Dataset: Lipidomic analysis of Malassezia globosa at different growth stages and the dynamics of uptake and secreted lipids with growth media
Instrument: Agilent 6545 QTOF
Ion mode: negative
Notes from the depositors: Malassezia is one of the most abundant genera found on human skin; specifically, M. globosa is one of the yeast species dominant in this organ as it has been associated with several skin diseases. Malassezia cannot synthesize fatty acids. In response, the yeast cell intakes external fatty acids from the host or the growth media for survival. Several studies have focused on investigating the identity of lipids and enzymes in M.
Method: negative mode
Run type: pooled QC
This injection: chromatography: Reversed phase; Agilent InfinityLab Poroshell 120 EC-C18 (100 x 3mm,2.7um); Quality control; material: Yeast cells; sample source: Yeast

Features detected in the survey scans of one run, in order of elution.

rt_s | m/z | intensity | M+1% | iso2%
74 | 450.292 | 2.5e3 | - | -
74 | 748.493 | 2.1e3 | 31 | -
74 | 495.296 | 2.1e3 | - | -
74 | 594.299 | 1.9e3 | - | -
74 | 521.292 | 1.9e3 | - | -
74 | 421.228 | 1.9e3 | - | -
74 | 312.173 | 1.8e3 | - | -
74 | 496.297 | 1.6e3 | - | -
74 | 297.154 | 1.5e3 | - | -
74 | 576.200 | 1.4e3 | - | -
74 | 475.269 | 1.4e3 | - | -
74 | 813.555 | 1.3e3 | 66 | -
74 | 325.202 | 1.0e3 | - | -
74 | 545.290 | 2.1e3 | 40 | -
74 | 595.294 | 2.0e3 | 47 | -
74 | 309.175 | 1.9e3 | - | -
74 | 547.297 | 1.4e3 | - | -
74 | 494.299 | 1.2e3 | - | -
74 | 838.583 | 2.8e3 | 50 | -
74 | 1233.850 | 1.9e3 | - | -
74 | 337.207 | 1.5e3 | - | -
74 | 411.293 | 1.5e3 | - | -
74 | 527.285 | 1.2e3 | - | -
74 | 508.181 | 1.0e3 | - | -
75 | 877.490 | 1.9e3 | 77 | 66
75 | 955.970 | 1.5e3 | - | -
75 | 809.560 | 1.1e3 | - | -
75 | 810.449 | 1.1e3 | - | -
75 | 883.560 | 1.1e3 | - | -
75 | 404.520 | 1.0e3 | - | -
75 | 290.141 | 3.2e3 | - | -
75 | 858.580 | 2.6e3 | - | -
75 | 479.283 | 2.5e3 | 38 | -
75 | 809.249 | 2.0e3 | - | -
75 | 404.284 | 1.7e3 | - | -
75 | 568.293 | 1.5e3 | - | -
75 | 404.380 | 1.4e3 | - | -
75 | 1328.281 | 1.1e3 | 48 | -
75 | 496.213 | 1.1e3 | - | -
75 | 492.297 | 3.0e3 | - | -
75 | 507.178 | 2.5e3 | - | -
75 | 1261.804 | 2.4e3 | 68 | 37
75 | 853.525 | 2.2e3 | 63 | 25
75 | 487.265 | 2.0e3 | - | -
75 | 720.461 | 1.7e3 | 39 | -
75 | 1230.846 | 1.6e3 | - | -
75 | 548.208 | 1.2e3 | - | -
76 | 823.556 | 2.3e3 | 65 | -
76 | 326.189 | 1.7e3 | - | -
76 | 236.105 | 1.6e3 | - | -
76 | 549.289 | 1.3e3 | - | -
76 | 571.292 | 1.2e3 | - | -
76 | 810.318 | 1.1e3 | - | -
76 | 294.181 | 1.9e3 | - | -
76 | 898.605 | 1.7e3 | 84 | -
76 | 381.232 | 1.3e3 | - | -
76 | 452.291 | 2.7e3 | - | -
76 | 523.289 | 2.0e3 | - | -
76 | 221.155 | 1.1e3 | - | -
76 | 493.282 | 1.1e3 | - | -
77 | 265.148 | 3.0e3 | - | -
77 | 981.605 | 2.6e3 | 57 | 29
77 | 132.013 | 2.1e3 | - | -
77 | 939.633 | 1.9e3 | 56 | -
77 | 567.286 | 1.8e3 | - | -
77 | 566.299 | 1.7e3 | - | -
77 | 1330.825 | 1.1e3 | 87 | -
77 | 239.166 | 1.1e3 | - | -
77 | 133.009 | 2.6e3 | - | -
77 | 967.627 | 2.4e3 | 67 | -
77 | 574.272 | 2.4e3 | - | -
77 | 907.602 | 2.3e3 | 56 | 36
77 | 131.014 | 2.7e3 | - | -
77 | 910.587 | 2.4e3 | 62 | -
77 | 742.459 | 2.3e3 | 39 | -
77 | 1318.874 | 2.2e3 | 80 | 54
77 | 564.315 | 2.2e3 | 59 | -
77 | 929.602 | 2.1e3 | 38 | -
77 | 589.319 | 2.0e3 | - | -
77 | 892.577 | 1.9e3 | 49 | -
77 | 928.600 | 1.9e3 | - | -
77 | 130.017 | 1.8e3 | - | -
77 | 770.489 | 1.8e3 | 53 | -
77 | 361.239 | 1.3e3 | - | -
77 | 774.461 | 1.3e3 | 51 | -
77 | 561.313 | 1.2e3 | 58 | -
77 | 130.996 | 1.2e3 | - | -
78 | 204.017 | 1.9e3 | - | -
78 | 104.997 | 1.3e3 | - | -
78 | 588.328 | 1.2e3 | - | -
78 | 501.304 | 1.1e3 | - | -
78 | 562.302 | 1.8e3 | - | -
78 | 563.320 | 1.3e3 | - | -
78 | 563.302 | 1.2e3 | - | -
78 | 220.027 | 1.1e3 | - | -
78 | 817.516 | 2.5e3 | - | -
78 | 576.228 | 1.7e3 | 57 | -
78 | 561.394 | 1.0e3 | 54 | -
79 | 519.313 | 1.4e3 | - | -
79 | 337.240 | 1.3e3 | - | -
80 | 311.224 | 2.6e3 | 24 | -
81 | 447.312 | 2.1e3 | - | -
81 | 553.316 | 1.1e3 | - | -
81 | 313.240 | 2.4e3 | 25 | -
82 | 909.622 | 3.1e3 | 57 | 25
82 | 840.601 | 2.7e3 | 55 | 22
82 | 887.616 | 2.6e3 | 82 | 38
82 | 475.323 | 1.8e3 | - | -
82 | 478.317 | 1.8e3 | - | -
82 | 873.620 | 1.7e3 | - | -
82 | 698.470 | 1.3e3 | - | -
83 | 519.330 | 2.2e3 | - | -
83 | 772.521 | 2.1e3 | 47 | 31
83 | 572.327 | 1.6e3 | - | -
83 | 500.301 | 1.3e3 | - | -
83 | 518.313 | 1.2e3 | - | -
83 | 532.210 | 1.2e3 | - | -
83 | 573.331 | 1.1e3 | - | -
83 | 458.309 | 1.0e3 | - | -
83 | 758.506 | 3.2e3 | 52 | -
83 | 744.490 | 2.2e3 | 57 | 25
83 | 530.211 | 1.5e3 | - | -
83 | 504.315 | 1.4e3 | - | -
83 | 549.321 | 1.2e3 | - | -
83 | 532.239 | 1.1e3 | - | -
83 | 239.129 | 2.4e3 | - | -
83 | 195.140 | 2.1e3 | - | -
83 | 213.150 | 1.9e3 | - | -
83 | 568.177 | 1.0e3 | - | -
84 | 468.290 | 2.1e3 | 43 | 56
84 | 481.284 | 1.6e3 | - | -
84 | 925.651 | 1.6e3 | 60 | -
84 | 463.306 | 1.5e3 | - | -
84 | 553.340 | 1.2e3 | - | -
84 | 517.291 | 1.1e3 | - | -
84 | 854.504 | 1.0e3 | - | -
84 | 443.258 | 2.0e3 | - | -
84 | 555.330 | 1.2e3 | 45 | -
84 | 593.154 | 1.1e3 | - | -
85 | 449.292 | 1.8e3 | - | -
85 | 835.389 | 1.7e3 | 70 | -
85 | 354.231 | 1.4e3 | 38 | -
85 | 513.196 | 3.0e3 | 42 | -
85 | 493.319 | 2.6e3 | 50 | -
85 | 109.041 | 1.9e3 | - | -
85 | 271.192 | 1.5e3 | - | -
85 | 529.209 | 1.4e3 | - | -
85 | 528.209 | 1.1e3 | - | -
85 | 554.209 | 1.3e3 | - | -
85 | 557.203 | 1.3e3 | 43 | 59
85 | 527.212 | 1.1e3 | - | -
87 | 490.355 | 1.5e3 | - | -
87 | 497.350 | 1.2e3 | - | -
87 | 389.271 | 2.5e3 | - | -
87 | 174.827 | 1.0e3 | - | -
88 | 426.267 | 1.5e3 | - | -
88 | 297.245 | 1.0e3 | - | -
89 | 221.800 | 1.4e3 | - | -
90 | 107.025 | 1.7e3 | - | -
90 | 203.017 | 1.1e3 | - | -
90 | 854.579 | 1.0e3 | 76 | -
91 | 169.834 | 1.5e3 | - | -
91 | 121.041 | 1.0e3 | - | -
91 | 194.083 | 1.0e3 | - | -
92 | 350.127 | 1.0e3 | - | -
92 | 522.296 | 1.5e3 | - | -
92 | 745.440 | 2.9e3 | 45 | -
92 | 287.223 | 2.5e3 | 30 | -
92 | 293.179 | 2.5e3 | - | -
92 | 421.227 | 2.1e3 | - | -
92 | 714.463 | 1.7e3 | - | -
92 | 309.175 | 1.4e3 | - | -
92 | 551.305 | 1.3e3 | - | -
92 | 507.279 | 1.2e3 | 52 | -
92 | 538.356 | 1.2e3 | 43 | -
92 | 528.312 | 1.2e3 | 45 | 48
92 | 531.306 | 1.1e3 | - | -
92 | 556.334 | 1.1e3 | - | -
92 | 521.274 | 1.0e3 | - | -
93 | 950.599 | 2.0e3 | 51 | -
93 | 204.018 | 1.9e3 | - | -
93 | 985.675 | 1.7e3 | 76 | -
93 | 365.045 | 1.7e3 | - | -
93 | 363.047 | 1.7e3 | - | -
93 | 437.323 | 1.6e3 | - | -
93 | 515.260 | 1.4e3 | - | -
93 | 535.173 | 1.3e3 | - | -
93 | 122.036 | 1.0e3 | - | -
93 | 843.563 | 2.9e3 | 53 | 29
93 | 551.282 | 2.1e3 | 41 | 72
93 | 1345.788 | 2.1e3 | 84 | 39
93 | 503.264 | 2.0e3 | 48 | -
93 | 769.490 | 1.9e3 | - | -
93 | 311.224 | 1.8e3 | - | -
93 | 266.183 | 1.8e3 | - | -
93 | 533.175 | 1.5e3 | - | -
93 | 593.284 | 1.4e3 | - | -
93 | 381.233 | 1.1e3 | - | -
93 | 723.414 | 1.1e3 | - | -
93 | 729.462 | 1.1e3 | - | -
93 | 577.284 | 1.0e3 | - | -
93 | 549.288 | 2.6e3 | - | -
93 | 555.330 | 2.5e3 | - | -
93 | 775.486 | 2.5e3 | 52 | -
93 | 520.292 | 2.3e3 | - | -
93 | 478.287 | 2.2e3 | - | -
93 | 909.515 | 1.9e3 | 66 | 35
93 | 127.113 | 1.6e3 | - | -
93 | 375.044 | 1.4e3 | - | -
93 | 606.328 | 1.3e3 | 63 | -
94 | 747.452 | 3.0e3 | 53 | -
94 | 523.291 | 2.7e3 | 51 | 64
94 | 734.440 | 2.1e3 | 25 | -
94 | 521.297 | 1.9e3 | - | -
94 | 121.029 | 1.4e3 | - | -
94 | 542.281 | 1.3e3 | 32 | -
94 | 575.291 | 1.3e3 | - | -
94 | 312.227 | 1.2e3 | - | -
94 | 933.479 | 1.1e3 | 62 | -
94 | 213.149 | 1.0e3 | - | -
94 | 508.329 | 1.0e3 | - | -
94 | 520.254 | 1.0e3 | - | -
94 | 521.294 | 2.2e3 | - | -
94 | 337.206 | 1.4e3 | - | -
94 | 548.291 | 1.2e3 | - | -
94 | 571.139 | 1.2e3 | - | -
94 | 139.007 | 2.2e3 | - | -
95 | 377.271 | 2.3e3 | - | -
95 | 132.013 | 1.7e3 | - | -
95 | 596.119 | 1.2e3 | - | -
95 | 598.115 | 1.3e3 | - | -
96 | 172.831 | 2.0e3 | - | -
96 | 109.041 | 1.8e3 | - | -
98 | 449.293 | 3.0e3 | 37 | -
98 | 447.313 | 1.3e3 | - | -
99 | 155.874 | 1.6e3 | - | -
99 | 202.020 | 1.3e3 | - | -
99 | 448.309 | 1.3e3 | - | -
99 | 180.924 | 1.1e3 | - | -
100 | 511.328 | 1.2e3 | 44 | -
100 | 182.989 | 1.0e3 | - | -
101 | 504.334 | 1.5e3 | 36 | -
101 | 203.016 | 1.3e3 | - | -
101 | 167.836 | 1.6e3 | - | -
101 | 264.837 | 1.0e3 | - | -
102 | 982.990 | 2.8e3 | - | -
102 | 114.936 | 1.3e3 | - | -
103 | 169.834 | 2.0e3 | - | -
103 | 171.831 | 1.2e3 | - | -
103 | 176.020 | 1.2e3 | - | -
103 | 132.013 | 1.9e3 | - | -
104 | 504.371 | 1.1e3 | 33 | -
105 | 146.965 | 1.1e3 | - | -
105 | 264.966 | 1.0e3 | - | -
105 | 356.282 | 1.0e3 | - | -
105 | 130.017 | 2.3e3 | - | -
105 | 465.287 | 1.3e3 | - | -
106 | 116.025 | 1.6e3 | - | -
107 | 452.312 | 2.5e3 | - | -
107 | 607.350 | 1.1e3 | 52 | -
108 | 497.314 | 2.0e3 | - | -
110 | 203.017 | 1.5e3 | - | -
110 | 168.836 | 2.1e3 | - | -
111 | 107.025 | 1.9e3 | - | -
112 | 481.300 | 2.0e3 | 35 | -
112 | 480.305 | 1.5e3 | - | -
112 | 427.263 | 2.6e3 | - | -
112 | 421.228 | 1.4e3 | - | -
112 | 139.007 | 1.3e3 | - | -
112 | 579.299 | 1.3e3 | - | -
112 | 337.207 | 1.2e3 | - | -
112 | 429.261 | 1.1e3 | - | -
112 | 138.859 | 1.0e3 | - | -
112 | 170.833 | 2.7e3 | - | -
112 | 805.561 | 2.2e3 | 60 | 28
112 | 315.255 | 2.0e3 | - | -
112 | 229.182 | 1.9e3 | - | -
112 | 479.302 | 1.8e3 | - | -
112 | 305.105 | 1.8e3 | 27 | -
112 | 293.179 | 1.6e3 | - | -
112 | 434.297 | 1.2e3 | - | -
112 | 551.287 | 1.1e3 | - | -
112 | 343.251 | 1.1e3 | - | -
112 | 130.997 | 1.0e3 | - | -
113 | 339.201 | 3.1e3 | - | -
113 | 265.148 | 2.0e3 | - | -
113 | 438.335 | 1.7e3 | - | -
113 | 313.240 | 1.2e3 | - | -
113 | 811.576 | 1.2e3 | 62 | -
114 | 146.965 | 1.6e3 | - | -
114 | 449.329 | 1.8e3 | - | -
114 | 509.293 | 1.4e3 | - | -
114 | 119.025 | 1.2e3 | - | -
114 | 121.041 | 1.1e3 | - | -
115 | 447.313 | 3.2e3 | - | -
115 | 114.936 | 1.4e3 | - | -
116 | 982.989 | 2.1e3 | - | -
116 | 223.798 | 1.3e3 | - | -
119 | 225.796 | 1.6e3 | - | -
120 | 449.246 | 1.4e3 | - | -
120 | 174.828 | 1.2e3 | - | -
120 | 133.009 | 2.3e3 | - | -
120 | 132.013 | 1.5e3 | - | -
120 | 880.581 | 1.2e3 | - | -
121 | 139.007 | 3.1e3 | - | -
121 | 852.569 | 3.0e3 | 75 | -
121 | 732.498 | 2.7e3 | - | -
121 | 713.519 | 2.3e3 | 60 | -
121 | 879.582 | 1.3e3 | - | -
121 | 480.303 | 3.1e3 | - | -
121 | 471.271 | 2.6e3 | 42 | -
121 | 851.570 | 2.0e3 | - | -
121 | 1219.835 | 1.4e3 | - | -
121 | 1209.857 | 1.3e3 | - | -
121 | 325.219 | 1.2e3 | - | -
121 | 499.291 | 1.1e3 | - | -
121 | 506.297 | 3.0e3 | - | -
121 | 791.567 | 3.0e3 | 45 | 21
121 | 321.212 | 2.4e3 | - | -
121 | 1253.865 | 2.1e3 | 65 | -
121 | 509.291 | 1.9e3 | - | -
121 | 555.298 | 1.7e3 | - | -
121 | 705.531 | 1.4e3 | - | -
121 | 841.619 | 1.3e3 | - | -
121 | 1629.095 | 1.3e3 | - | -
121 | 799.574 | 1.2e3 | 79 | -
121 | 123.012 | 1.2e3 | - | -
121 | 497.292 | 1.1e3 | - | -
121 | 489.261 | 1.0e3 | - | -
122 | 476.302 | 3.0e3 | 45 | -
122 | 489.185 | 2.7e3 | - | -
122 | 533.293 | 2.5e3 | 43 | -
122 | 368.246 | 2.1e3 | - | -
122 | 448.308 | 2.0e3 | - | -
122 | 477.286 | 2.0e3 | - | -
122 | 303.201 | 1.9e3 | - | -
122 | 511.294 | 1.7e3 | - | -
122 | 532.298 | 1.6e3 | - | -
122 | 577.304 | 1.6e3 | - | -
122 | 405.277 | 1.3e3 | - | -
122 | 529.305 | 1.2e3 | - | -
122 | 122.036 | 1.1e3 | - | -
122 | 480.219 | 1.0e3 | - | -
122 | 498.290 | 3.0e3 | - | -
122 | 1182.862 | 2.9e3 | - | -
122 | 491.183 | 2.4e3 | 30 | -
122 | 525.288 | 2.4e3 | - | -
122 | 826.591 | 2.3e3 | - | -
122 | 504.301 | 2.3e3 | - | -
122 | 491.212 | 1.7e3 | 43 | -
122 | 549.302 | 1.6e3 | - | -
122 | 532.295 | 1.6e3 | - | -
122 | 462.293 | 1.5e3 | - | -
122 | 388.439 | 1.4e3 | - | -
122 | 521.293 | 1.3e3 | 48 | -
122 | 835.574 | 1.3e3 | 54 | -
122 | 524.289 | 1.1e3 | - | -
122 | 777.514 | 1.1e3 | 73 | -
122 | 381.248 | 1.1e3 | - | -
122 | 1245.835 | 1.1e3 | 68 | -
122 | 845.501 | 1.1e3 | 63 | 95
122 | 550.291 | 3.0e3 | - | -
122 | 839.593 | 3.0e3 | - | -
122 | 489.304 | 2.7e3 | 40 | -
122 | 580.302 | 2.3e3 | 46 | -
122 | 553.298 | 2.1e3 | 52 | -
122 | 397.228 | 1.7e3 | - | -
122 | 689.447 | 1.4e3 | - | -
122 | 527.300 | 1.4e3 | - | -
122 | 850.573 | 1.3e3 | - | -
122 | 1220.840 | 1.3e3 | - | -
122 | 797.569 | 1.2e3 | - | -
122 | 733.500 | 1.1e3 | - | -
122 | 548.307 | 1.1e3 | - | -
122 | 541.299 | 1.0e3 | - | -
123 | 459.273 | 3.2e3 | 32 | -
123 | 1213.820 | 2.2e3 | 83 | 54
123 | 478.304 | 2.2e3 | - | -
123 | 464.293 | 1.8e3 | - | -
123 | 1252.864 | 1.6e3 | - | -
123 | 831.560 | 1.5e3 | 73 | -
123 | 527.150 | 1.4e3 | - | -
123 | 514.329 | 1.2e3 | - | -
123 | 266.152 | 1.2e3 | - | -
123 | 104.997 | 1.1e3 | - | -
123 | 881.579 | 1.0e3 | 62 | -
123 | 425.259 | 1.0e3 | - | -
123 | 353.202 | 2.3e3 | - | -
123 | 457.275 | 2.3e3 | - | -
123 | 508.295 | 1.9e3 | - | -
123 | 849.569 | 1.3e3 | - | -
123 | 473.268 | 1.2e3 | 39 | -
123 | 510.294 | 1.1e3 | - | -
123 | 667.464 | 1.0e3 | - | -
123 | 573.333 | 1.0e3 | - | -
123 | 395.264 | 1.0e3 | - | -
123 | 275.169 | 3.2e3 | - | -
123 | 381.233 | 2.6e3 | - | -
123 | 313.167 | 2.5e3 | - | -
124 | 470.274 | 1.2e3 | - | -
